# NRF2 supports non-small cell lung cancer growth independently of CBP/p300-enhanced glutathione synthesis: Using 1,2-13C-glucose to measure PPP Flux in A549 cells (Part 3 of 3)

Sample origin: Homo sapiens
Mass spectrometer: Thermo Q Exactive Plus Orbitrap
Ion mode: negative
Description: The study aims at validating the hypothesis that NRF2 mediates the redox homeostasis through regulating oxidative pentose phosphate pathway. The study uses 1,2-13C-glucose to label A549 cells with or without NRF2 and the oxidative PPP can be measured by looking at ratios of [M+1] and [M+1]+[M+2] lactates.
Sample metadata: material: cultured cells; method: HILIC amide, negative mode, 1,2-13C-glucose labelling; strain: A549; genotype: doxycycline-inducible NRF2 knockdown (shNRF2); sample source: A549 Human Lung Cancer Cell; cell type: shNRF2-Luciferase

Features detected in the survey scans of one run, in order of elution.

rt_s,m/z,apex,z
275,172.040,6.1e5,-
276,416.044,4.7e6,1
276,498.047,3.3e6,-
276,482.024,2.3e6,-
276,214.033,1.8e6,1
276,728.034,6.5e5,-
276,484.031,5.8e5,-
276,352.036,4.7e5,-
276,256.091,5.1e5,-
276,769.060,3.0e5,-
276,140.998,7.2e5,-
276,500.051,3.7e5,-
276,280.979,4.1e5,-
276,61.338,3.5e5,-
276,141.178,3.0e5,-
277,236.065,1.4e6,-
277,222.912,6.6e5,-
277,127.005,6.3e5,-
277,468.700,3.7e5,-
277,171.027,3.4e5,-
277,70.338,1.6e6,-
277,620.023,1.3e6,-
277,140.999,7.1e5,-
277,361.860,5.8e5,-
277,154.061,3.0e6,-
277,305.042,1.6e6,-
277,387.052,1.5e6,-
277,304.851,1.0e6,-
277,223.031,9.3e5,-
277,879.045,7.3e5,-
277,386.780,7.2e5,-
277,386.993,6.1e5,-
277,68.781,3.5e5,-
277,797.042,3.5e6,1
277,553.037,2.9e6,-
277,222.062,2.1e6,-
277,440.998,1.8e6,-
277,61.226,1.0e6,-
277,125.023,9.1e5,-
277,783.026,8.3e5,-
277,79.450,7.4e5,-
277,168.988,7.3e5,-
277,472.037,7.2e5,-
277,308.031,4.3e5,-
277,98.023,3.5e5,-
278,161.045,3.7e6,-
278,701.023,3.3e6,1
278,468.995,8.8e5,-
278,469.359,4.8e5,-
278,95.981,4.7e5,-
278,61.338,4.5e5,-
278,139.807,3.4e5,-
278,87.007,1.7e6,-
278,141.028,1.0e6,-
278,141.030,9.3e5,-
278,99.008,4.9e5,-
278,101.023,4.8e5,-
278,362.982,4.1e5,-
278,134.036,2.9e6,-
278,305.005,1.5e6,-
278,387.274,8.5e5,-
278,687.007,5.7e5,-
278,455.030,4.5e5,-
278,154.011,1.8e6,-
278,728.034,1.1e6,-
278,181.059,9.1e5,-
278,223.128,6.3e5,-
278,127.047,6.1e5,-
278,89.042,4.0e5,-
279,400.021,4.6e6,1
279,482.024,4.0e6,1
279,564.028,2.9e6,1
279,141.024,2.0e6,-
279,646.031,2.0e6,1
279,221.999,1.1e6,-
279,386.006,8.0e5,-
279,810.036,5.1e5,-
279,550.012,4.9e5,-
279,485.004,4.5e5,-
279,370.011,4.4e5,-
279,61.338,4.1e5,-
279,258.047,3.9e5,-
279,214.033,3.0e6,1
279,305.196,1.0e6,-
279,304.003,7.9e5,-
279,144.024,3.5e5,-
279,403.000,5.9e5,-
279,567.006,4.3e5,-
279,200.017,4.2e5,-
279,386.775,5.0e5,-
280,632.952,3.4e6,-
280,673.954,1.9e6,-
280,514.951,1.7e6,-
280,550.949,1.7e6,-
280,692.973,1.4e6,-
280,304.847,6.4e5,-
280,621.961,5.9e5,-
280,610.970,4.7e6,1
280,140.961,4.4e6,-
280,432.948,3.6e6,-
